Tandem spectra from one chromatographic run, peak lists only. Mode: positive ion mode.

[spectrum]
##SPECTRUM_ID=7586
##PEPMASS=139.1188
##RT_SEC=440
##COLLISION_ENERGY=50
70.065:32
92.110:100
98.097:61
111.092:81
121.039:47
124.100:35

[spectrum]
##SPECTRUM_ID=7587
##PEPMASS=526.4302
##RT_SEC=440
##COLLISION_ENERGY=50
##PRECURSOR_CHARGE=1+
89.060:100
96.390:85
117.556:84
122.304:88
164.378:82
179.008:76
228.425:95

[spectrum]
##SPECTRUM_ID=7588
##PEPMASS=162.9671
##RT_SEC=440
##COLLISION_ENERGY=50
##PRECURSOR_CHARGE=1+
41.457:95
46.110:88
64.229:86
97.156:100
100.661:89

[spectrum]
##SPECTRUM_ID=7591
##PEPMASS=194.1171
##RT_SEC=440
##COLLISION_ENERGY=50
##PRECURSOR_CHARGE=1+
58.065:28
107.049:23
135.044:100
176.071:10
194.117:71

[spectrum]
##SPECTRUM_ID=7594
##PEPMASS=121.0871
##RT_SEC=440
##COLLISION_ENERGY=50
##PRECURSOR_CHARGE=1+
40.978:9
42.968:9
74.079:100
121.088:34

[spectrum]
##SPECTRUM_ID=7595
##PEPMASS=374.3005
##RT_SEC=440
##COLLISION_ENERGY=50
54.149:94
60.259:87
87.246:85
91.241:86
372.177:100

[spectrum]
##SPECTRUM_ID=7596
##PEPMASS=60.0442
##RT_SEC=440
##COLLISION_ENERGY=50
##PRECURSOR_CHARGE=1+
42.034:2
43.018:37
60.044:100

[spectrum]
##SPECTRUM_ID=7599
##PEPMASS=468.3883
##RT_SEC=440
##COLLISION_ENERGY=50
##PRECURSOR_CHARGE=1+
51.439:62
89.060:100
145.678:75

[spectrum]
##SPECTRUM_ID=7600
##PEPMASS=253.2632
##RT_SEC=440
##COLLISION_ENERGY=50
80.752:37
121.436:49
140.289:40
253.263:100

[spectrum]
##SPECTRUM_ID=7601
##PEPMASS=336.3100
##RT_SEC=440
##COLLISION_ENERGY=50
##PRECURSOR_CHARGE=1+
53.457:86
56.328:92
76.679:93
85.176:80
135.247:100
195.290:100

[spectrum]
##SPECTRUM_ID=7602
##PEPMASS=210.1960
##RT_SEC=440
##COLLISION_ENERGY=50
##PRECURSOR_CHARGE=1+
49.665:92
96.175:100
126.346:89
146.985:96
162.624:90
170.356:96
195.741:97

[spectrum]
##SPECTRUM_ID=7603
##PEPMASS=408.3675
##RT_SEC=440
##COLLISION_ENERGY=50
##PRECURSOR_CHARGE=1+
88.186:100
92.427:84
112.389:93
163.999:93
205.492:92
262.718:95

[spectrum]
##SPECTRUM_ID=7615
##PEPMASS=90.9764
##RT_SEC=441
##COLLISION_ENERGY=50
146.804:100
208.335:79
267.462:99

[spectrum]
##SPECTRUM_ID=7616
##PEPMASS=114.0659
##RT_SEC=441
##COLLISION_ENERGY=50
44.049:100
72.081:50
86.060:23
114.067:70

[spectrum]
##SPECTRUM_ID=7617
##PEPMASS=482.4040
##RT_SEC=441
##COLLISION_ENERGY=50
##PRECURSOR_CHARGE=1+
58.475:100
71.962:79
294.510:80

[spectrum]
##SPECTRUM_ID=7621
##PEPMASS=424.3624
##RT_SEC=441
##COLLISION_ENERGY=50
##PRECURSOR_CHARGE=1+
69.911:89
80.278:98
222.532:100
234.148:92

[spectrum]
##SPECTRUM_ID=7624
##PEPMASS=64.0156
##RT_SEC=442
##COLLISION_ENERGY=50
41.323:100

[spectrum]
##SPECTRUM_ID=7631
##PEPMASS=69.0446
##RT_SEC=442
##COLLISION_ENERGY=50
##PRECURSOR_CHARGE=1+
45.639:10
69.045:100

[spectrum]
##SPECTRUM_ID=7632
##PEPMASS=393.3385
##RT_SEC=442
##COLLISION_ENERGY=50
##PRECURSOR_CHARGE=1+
63.965:16
71.045:17
251.169:17
322.252:100

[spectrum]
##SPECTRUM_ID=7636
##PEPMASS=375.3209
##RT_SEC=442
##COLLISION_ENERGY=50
100.099:79
120.878:78
126.146:82
178.046:91
368.361:100

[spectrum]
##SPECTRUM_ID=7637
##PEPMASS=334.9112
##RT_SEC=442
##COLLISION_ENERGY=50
56.313:88
60.791:86
69.142:90
91.220:100
94.964:94
104.787:84
127.183:88
144.989:90
219.429:91
263.397:99

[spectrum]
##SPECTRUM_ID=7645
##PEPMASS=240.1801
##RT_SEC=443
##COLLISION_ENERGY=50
89.060:100
118.150:88
124.511:99

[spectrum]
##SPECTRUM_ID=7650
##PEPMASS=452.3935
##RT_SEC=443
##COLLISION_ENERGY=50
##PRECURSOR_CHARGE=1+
52.853:86
89.061:81
151.263:84
192.966:89
249.714:100
342.249:79

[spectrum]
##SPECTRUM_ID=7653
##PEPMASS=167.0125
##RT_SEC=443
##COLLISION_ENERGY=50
71.056:73
84.960:100
132.070:67

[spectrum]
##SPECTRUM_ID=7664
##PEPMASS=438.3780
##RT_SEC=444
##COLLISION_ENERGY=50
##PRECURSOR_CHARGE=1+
70.627:93
74.097:87
85.975:84
316.164:100

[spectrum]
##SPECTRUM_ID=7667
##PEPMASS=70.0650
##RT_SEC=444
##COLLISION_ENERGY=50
70.065:100

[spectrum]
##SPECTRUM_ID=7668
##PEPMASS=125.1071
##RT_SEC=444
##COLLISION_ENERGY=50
125.072:19
125.107:100

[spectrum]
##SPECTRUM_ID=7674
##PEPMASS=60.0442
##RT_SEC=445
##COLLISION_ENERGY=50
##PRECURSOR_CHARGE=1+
42.034:2
43.018:40
60.044:100

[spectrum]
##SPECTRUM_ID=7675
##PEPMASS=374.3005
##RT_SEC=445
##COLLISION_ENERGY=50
114.848:99
122.776:84
138.442:100
242.227:95

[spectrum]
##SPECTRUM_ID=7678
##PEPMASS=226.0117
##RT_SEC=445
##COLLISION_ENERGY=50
96.368:94
203.359:100

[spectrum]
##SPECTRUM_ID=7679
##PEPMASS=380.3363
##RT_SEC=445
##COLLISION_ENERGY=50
53.261:99
55.346:85
56.594:86
85.454:82
94.163:89
128.280:100
133.663:79
135.001:92
196.293:90

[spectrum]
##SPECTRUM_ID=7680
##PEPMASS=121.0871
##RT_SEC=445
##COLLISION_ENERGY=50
49.356:14
50.923:16
57.757:13
58.855:13
74.079:100
121.088:24

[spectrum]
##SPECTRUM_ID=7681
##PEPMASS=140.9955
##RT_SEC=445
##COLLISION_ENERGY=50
43.544:69
44.636:60
58.933:100
94.520:70
97.625:56
117.970:97
119.887:62
131.562:59

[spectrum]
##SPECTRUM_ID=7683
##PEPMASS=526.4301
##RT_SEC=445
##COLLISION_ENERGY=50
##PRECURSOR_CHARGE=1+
69.458:68
73.251:72
80.121:68
81.446:74
94.589:76
101.262:68
108.968:87
194.294:100
195.540:74

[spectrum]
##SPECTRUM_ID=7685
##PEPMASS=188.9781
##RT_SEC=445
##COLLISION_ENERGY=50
43.998:67
56.978:64
64.409:73
65.060:73
129.277:100
133.653:74
150.501:71

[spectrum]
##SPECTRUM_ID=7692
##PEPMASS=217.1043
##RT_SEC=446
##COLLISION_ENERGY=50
74.151:61
76.338:69
82.301:58
94.980:66
140.575:58
217.105:100

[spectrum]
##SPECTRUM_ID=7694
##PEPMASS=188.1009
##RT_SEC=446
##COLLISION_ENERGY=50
97.074:54
122.977:29
125.069:55
129.064:98
142.096:100

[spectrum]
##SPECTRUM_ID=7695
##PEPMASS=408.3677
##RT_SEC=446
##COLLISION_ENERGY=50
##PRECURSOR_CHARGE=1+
77.888:74
82.393:90
301.593:100

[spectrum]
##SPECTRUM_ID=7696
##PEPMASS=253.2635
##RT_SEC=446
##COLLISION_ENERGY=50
50.230:62
68.326:62
75.958:52
80.726:51
85.217:56
120.710:61
125.179:58
199.817:53
253.263:100

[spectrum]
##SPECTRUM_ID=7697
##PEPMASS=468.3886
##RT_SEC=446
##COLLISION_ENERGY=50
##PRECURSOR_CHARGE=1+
50.653:100
62.233:100
67.263:93
71.640:95
87.870:99
159.429:93

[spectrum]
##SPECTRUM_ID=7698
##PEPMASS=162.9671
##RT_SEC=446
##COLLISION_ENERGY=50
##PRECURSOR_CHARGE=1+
41.508:89
51.733:92
77.538:97
99.183:98
123.078:100

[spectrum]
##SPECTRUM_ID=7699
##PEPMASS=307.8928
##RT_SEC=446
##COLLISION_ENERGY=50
119.761:90
193.606:87
237.031:100

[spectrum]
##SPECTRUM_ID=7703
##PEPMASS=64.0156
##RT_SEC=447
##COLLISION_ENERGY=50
40.446:80
40.536:84
41.360:83
41.676:100
42.046:83
43.976:92
46.686:78
50.061:89
50.451:92
51.880:81
52.742:84
53.235:88
55.659:98
62.374:82

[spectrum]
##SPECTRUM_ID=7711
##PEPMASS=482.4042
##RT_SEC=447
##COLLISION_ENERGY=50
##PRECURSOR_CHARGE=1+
72.051:86
159.170:95
165.987:100
237.236:88

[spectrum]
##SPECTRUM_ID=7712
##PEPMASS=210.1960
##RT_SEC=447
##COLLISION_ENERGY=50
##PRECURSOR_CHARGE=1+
53.532:88
94.678:100
156.728:88

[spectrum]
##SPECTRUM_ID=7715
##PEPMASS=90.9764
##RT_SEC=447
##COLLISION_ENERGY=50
40.707:100
47.014:92
69.336:95
79.708:88
82.849:89
87.832:90

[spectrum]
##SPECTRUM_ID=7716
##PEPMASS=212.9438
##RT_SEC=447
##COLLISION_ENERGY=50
58.089:100
63.846:97
94.676:87
99.927:94

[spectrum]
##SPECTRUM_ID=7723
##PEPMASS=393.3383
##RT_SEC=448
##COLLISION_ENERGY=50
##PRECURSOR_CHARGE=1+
78.995:19
94.079:16
99.010:14
322.253:100
355.909:19

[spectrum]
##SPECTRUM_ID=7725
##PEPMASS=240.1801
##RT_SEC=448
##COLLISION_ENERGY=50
197.830:100

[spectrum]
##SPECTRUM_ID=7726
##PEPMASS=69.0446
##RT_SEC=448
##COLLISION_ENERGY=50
40.224:10
44.449:10
45.748:10
69.045:100

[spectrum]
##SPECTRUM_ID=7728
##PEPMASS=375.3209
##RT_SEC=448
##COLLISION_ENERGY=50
72.294:97
73.783:91
77.101:81
77.217:92
79.052:79
97.459:93
155.349:80
220.624:94
223.465:100

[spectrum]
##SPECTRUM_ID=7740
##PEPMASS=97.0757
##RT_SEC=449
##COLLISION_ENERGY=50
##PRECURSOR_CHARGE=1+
41.097:9
97.076:100

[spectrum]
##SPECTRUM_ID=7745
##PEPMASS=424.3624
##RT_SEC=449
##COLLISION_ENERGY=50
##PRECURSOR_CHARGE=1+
60.717:100
63.277:86
152.220:99
163.158:88
245.417:97
290.697:93

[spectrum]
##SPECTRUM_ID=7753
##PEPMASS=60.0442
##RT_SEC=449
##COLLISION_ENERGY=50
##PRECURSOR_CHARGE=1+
42.034:3
43.018:35
60.044:100

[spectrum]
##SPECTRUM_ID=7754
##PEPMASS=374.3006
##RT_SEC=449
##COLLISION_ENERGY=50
59.211:73
60.336:70
80.768:76
158.095:71
224.634:74
300.431:100

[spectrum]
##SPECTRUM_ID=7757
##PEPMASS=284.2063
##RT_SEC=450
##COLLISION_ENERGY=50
61.202:89
84.192:85
87.733:97
90.132:85
203.161:100

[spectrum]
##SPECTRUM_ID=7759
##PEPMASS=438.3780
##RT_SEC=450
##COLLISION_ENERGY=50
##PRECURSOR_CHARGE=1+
89.060:100
209.924:87
328.832:93
369.075:94

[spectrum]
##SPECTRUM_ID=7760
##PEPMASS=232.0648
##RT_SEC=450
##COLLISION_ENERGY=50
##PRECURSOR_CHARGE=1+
79.785:81
88.950:83
112.875:100
128.727:88
131.540:83

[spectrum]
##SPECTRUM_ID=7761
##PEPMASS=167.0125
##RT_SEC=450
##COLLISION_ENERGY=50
63.569:100
69.411:65
84.960:84
95.650:77
135.764:67

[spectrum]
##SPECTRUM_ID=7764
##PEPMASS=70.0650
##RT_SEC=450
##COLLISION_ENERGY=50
40.957:23
70.065:100

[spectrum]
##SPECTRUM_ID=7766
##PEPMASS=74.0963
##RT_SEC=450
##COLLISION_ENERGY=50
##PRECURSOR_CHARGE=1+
46.065:12
74.096:100

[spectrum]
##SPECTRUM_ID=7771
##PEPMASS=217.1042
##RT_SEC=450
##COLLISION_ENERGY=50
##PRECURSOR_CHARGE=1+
51.625:36
217.103:100

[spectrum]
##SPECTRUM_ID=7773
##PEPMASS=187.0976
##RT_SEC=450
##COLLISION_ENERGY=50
55.993:25
57.012:25
81.053:21
100.957:30
101.965:20
118.967:36
119.975:100
142.991:25

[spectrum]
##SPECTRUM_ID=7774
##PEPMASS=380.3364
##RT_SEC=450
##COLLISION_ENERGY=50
56.277:100
85.212:80
104.329:80
136.606:84
228.041:85

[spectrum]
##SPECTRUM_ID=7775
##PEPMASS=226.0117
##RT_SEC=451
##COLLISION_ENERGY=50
64.999:84
105.040:90
132.149:92
192.948:100

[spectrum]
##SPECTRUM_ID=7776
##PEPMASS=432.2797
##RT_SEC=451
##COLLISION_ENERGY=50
68.116:93
120.515:96
236.026:100

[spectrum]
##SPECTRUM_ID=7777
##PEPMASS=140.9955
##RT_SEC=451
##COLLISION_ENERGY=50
58.933:100
66.486:68
102.421:66
117.969:66

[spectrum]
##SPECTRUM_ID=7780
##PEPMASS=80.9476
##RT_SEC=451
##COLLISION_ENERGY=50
42.225:95
48.553:96
64.750:94
71.397:100
72.788:88

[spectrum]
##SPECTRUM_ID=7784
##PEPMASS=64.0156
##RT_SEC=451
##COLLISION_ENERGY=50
50.309:95
60.745:100

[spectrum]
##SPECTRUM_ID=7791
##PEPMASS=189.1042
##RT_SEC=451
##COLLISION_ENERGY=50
44.765:84
45.664:85
51.312:82
55.986:86
62.888:85
89.738:100
91.227:97

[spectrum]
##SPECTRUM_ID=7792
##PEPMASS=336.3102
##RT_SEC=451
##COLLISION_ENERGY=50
50.533:92
58.234:88
87.487:100
111.654:82
154.563:98
160.667:96
196.979:88

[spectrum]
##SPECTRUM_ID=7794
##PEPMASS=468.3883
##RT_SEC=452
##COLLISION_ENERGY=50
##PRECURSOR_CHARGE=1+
72.926:100
89.060:97
283.702:94
351.681:87

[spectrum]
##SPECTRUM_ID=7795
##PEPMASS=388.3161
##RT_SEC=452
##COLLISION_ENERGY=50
53.601:100
75.364:93
81.799:90
98.883:94

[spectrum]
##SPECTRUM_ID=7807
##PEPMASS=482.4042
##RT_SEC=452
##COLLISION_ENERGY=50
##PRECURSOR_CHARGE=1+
55.257:85
60.649:77
78.398:100
80.167:85
136.983:92
200.588:79
217.375:79
227.063:81
354.143:83

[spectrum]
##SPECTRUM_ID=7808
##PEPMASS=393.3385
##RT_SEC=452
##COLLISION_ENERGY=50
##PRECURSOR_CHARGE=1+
57.496:17
68.064:20
72.531:15
93.655:18
221.443:20
322.253:100

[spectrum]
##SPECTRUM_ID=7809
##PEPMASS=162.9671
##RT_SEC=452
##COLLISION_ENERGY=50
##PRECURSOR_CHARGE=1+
40.789:100
46.341:84
54.350:90
66.538:83
68.355:85
70.403:84
123.689:85
131.513:95

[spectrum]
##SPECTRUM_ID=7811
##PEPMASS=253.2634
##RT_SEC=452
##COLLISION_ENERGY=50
62.557:35
74.986:37
76.832:31
83.861:35
100.236:37
104.160:40
126.640:31
164.153:34
253.264:100

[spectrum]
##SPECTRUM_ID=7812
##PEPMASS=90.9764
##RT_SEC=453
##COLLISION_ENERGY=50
325.318:70
734.554:79
975.982:100

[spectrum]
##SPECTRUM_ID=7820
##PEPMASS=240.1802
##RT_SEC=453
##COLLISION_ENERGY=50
56.639:90
75.063:98
81.590:100
138.317:95
231.598:91

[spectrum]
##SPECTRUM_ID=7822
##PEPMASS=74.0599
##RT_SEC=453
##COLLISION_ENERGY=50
46.065:100
74.060:6

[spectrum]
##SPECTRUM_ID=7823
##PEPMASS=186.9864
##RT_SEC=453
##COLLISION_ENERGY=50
118.968:45
119.975:100
142.991:33
170.816:23

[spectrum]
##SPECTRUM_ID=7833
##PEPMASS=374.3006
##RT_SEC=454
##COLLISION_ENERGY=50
85.095:99
117.962:99
260.141:100
275.735:87

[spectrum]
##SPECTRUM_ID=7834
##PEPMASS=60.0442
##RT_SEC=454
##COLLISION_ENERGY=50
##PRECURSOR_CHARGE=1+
42.034:2
43.018:37
60.044:100

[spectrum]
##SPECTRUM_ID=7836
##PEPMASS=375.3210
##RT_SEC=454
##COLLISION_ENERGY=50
65.678:94
66.169:84
77.267:94
88.517:100
92.362:88
132.784:88
151.157:87
167.087:81
348.584:85
351.789:98

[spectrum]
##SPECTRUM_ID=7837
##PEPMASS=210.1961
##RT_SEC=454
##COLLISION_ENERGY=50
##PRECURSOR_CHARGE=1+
50.350:75
59.480:100
82.953:80
92.502:67
93.809:78
169.827:72

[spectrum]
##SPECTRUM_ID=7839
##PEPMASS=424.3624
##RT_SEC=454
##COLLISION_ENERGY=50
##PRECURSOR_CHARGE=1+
77.441:75
78.801:90
82.708:100
86.283:83
88.221:80
277.359:96
319.807:96
346.312:93
353.958:96

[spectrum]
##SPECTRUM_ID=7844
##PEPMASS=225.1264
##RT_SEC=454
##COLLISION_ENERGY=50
54.371:59
58.065:100
67.619:50
70.505:64
90.493:60
111.808:50
149.005:64
183.183:64

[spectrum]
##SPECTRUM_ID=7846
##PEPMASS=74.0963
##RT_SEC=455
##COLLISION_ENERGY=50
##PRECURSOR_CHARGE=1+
46.065:10
74.096:100

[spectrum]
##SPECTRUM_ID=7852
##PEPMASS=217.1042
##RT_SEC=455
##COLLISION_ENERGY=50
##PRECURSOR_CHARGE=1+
53.641:75
53.755:71
54.289:89
57.211:79
121.109:86
125.522:72
190.687:71
202.740:97
217.104:100

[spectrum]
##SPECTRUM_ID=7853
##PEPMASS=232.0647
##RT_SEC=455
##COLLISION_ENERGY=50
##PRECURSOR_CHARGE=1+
59.584:87
66.175:93
66.447:90
90.321:100
95.033:87
148.247:95
157.496:98

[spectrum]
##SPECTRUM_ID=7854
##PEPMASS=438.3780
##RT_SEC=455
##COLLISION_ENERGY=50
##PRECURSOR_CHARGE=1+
77.288:100
78.148:89
148.755:86
167.902:83

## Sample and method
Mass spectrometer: Thermo Orbitrap Exploris 240
This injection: run type: blank
Study: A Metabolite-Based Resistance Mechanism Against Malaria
